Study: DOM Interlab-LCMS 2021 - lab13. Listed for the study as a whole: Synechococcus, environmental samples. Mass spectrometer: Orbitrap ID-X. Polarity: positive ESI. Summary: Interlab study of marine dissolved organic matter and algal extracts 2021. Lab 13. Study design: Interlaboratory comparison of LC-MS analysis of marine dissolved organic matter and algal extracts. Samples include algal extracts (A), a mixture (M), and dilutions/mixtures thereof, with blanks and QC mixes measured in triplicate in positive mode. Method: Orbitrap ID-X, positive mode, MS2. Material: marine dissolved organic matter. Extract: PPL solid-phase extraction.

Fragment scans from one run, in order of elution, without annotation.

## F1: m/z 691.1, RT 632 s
93.2 [30] 131.2 [28] 133.2 [34] 145.2 [27] 145.2 [35]
159.3 [27] 161.3 [24] 163.2 [27] 173.3 [42] 215.4 [100]
229.4 [47] 239.4 [61] 257.4 [85] 349.6 [40]

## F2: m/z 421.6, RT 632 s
173.5 [34] 327.5 [31] 345.5 [33] 355.5 [29] 373.5 [38]
387.6 [34] 387.6 [30] 389.5 [33] 389.6 [25] 403.6 [27]
405.6 [55] 405.6 [30] 421.6 [70] 421.6 [100]

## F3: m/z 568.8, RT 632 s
123.2 [47] 133.2 [50] 139.2 [47] 173.5 [46] 179.3 [51]
371.6 [63] 457.6 [46] 461.6 [42] 489.7 [61] 503.7 [53]
503.7 [61] 521.7 [100] 521.8 [95] 535.8 [61]

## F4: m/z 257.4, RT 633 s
81.2 [6] 95.2 [7] 119.2 [11] 123.2 [9] 133.2 [7]
147.3 [6] 161.3 [44] 171.3 [6] 179.3 [17] 189.3 [15]
207.3 [100] 225.4 [18] 239.4 [6] 243.4 [20]

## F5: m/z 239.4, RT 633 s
57.1 [35] 81.2 [41] 93.2 [27] 95.2 [30] 105.2 [35]
119.2 [31] 121.2 [30] 133.2 [23] 161.3 [100] 175.3 [30]
189.3 [29] 207.3 [90] 211.4 [65] 239.4 [91]

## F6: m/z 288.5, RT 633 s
57.1 [7] 81.2 [5] 95.2 [4] 119.2 [4] 121.2 [6]
135.3 [7] 160.3 [5] 175.3 [10] 178.3 [8] 210.4 [5]
211.4 [44] 239.4 [100] 240.4 [4] 288.6 [10]

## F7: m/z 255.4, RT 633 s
69.1 [29] 95.2 [43] 107.2 [36] 109.2 [56] 111.2 [37]
121.2 [40] 135.3 [33] 139.2 [38] 159.3 [40] 177.3 [67]
179.3 [29] 191.4 [66] 219.4 [41] 237.4 [100]

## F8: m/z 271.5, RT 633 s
57.1 [19] 69.1 [12] 81.2 [14] 93.2 [12] 95.2 [14]
109.2 [10] 119.2 [11] 121.2 [17] 133.2 [11] 135.3 [15]
175.3 [27] 211.4 [69] 221.4 [21] 239.4 [100]

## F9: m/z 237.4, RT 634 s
95.2 [47] 107.2 [36] 109.2 [47] 121.2 [44] 137.2 [70]
151.3 [34] 159.3 [31] 161.3 [34] 177.3 [60] 177.3 [35]
179.3 [50] 205.3 [36] 219.4 [48] 237.4 [100]

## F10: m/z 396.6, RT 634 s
153.2 [13] 209.4 [27] 273.5 [22] 291.5 [20] 301.5 [25]
305.4 [43] 319.5 [20] 329.5 [14] 347.5 [100] 348.5 [21]
361.6 [17] 365.6 [18] 379.6 [78] 380.6 [14]

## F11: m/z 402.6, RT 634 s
107.2 [15] 167.2 [39] 205.3 [17] 261.4 [17] 261.4 [21]
303.5 [100] 304.5 [19] 321.5 [17] 321.5 [15] 335.5 [88]
353.5 [21] 353.5 [14] 367.6 [20] 385.6 [16]

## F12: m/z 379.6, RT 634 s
231.3 [27] 232.3 [28] 245.4 [26] 250.3 [46] 287.4 [22]
301.5 [23] 303.5 [27] 305.4 [100] 331.5 [22] 345.5 [24]
347.5 [36] 363.5 [38] 379.6 [35] 379.6 [56]
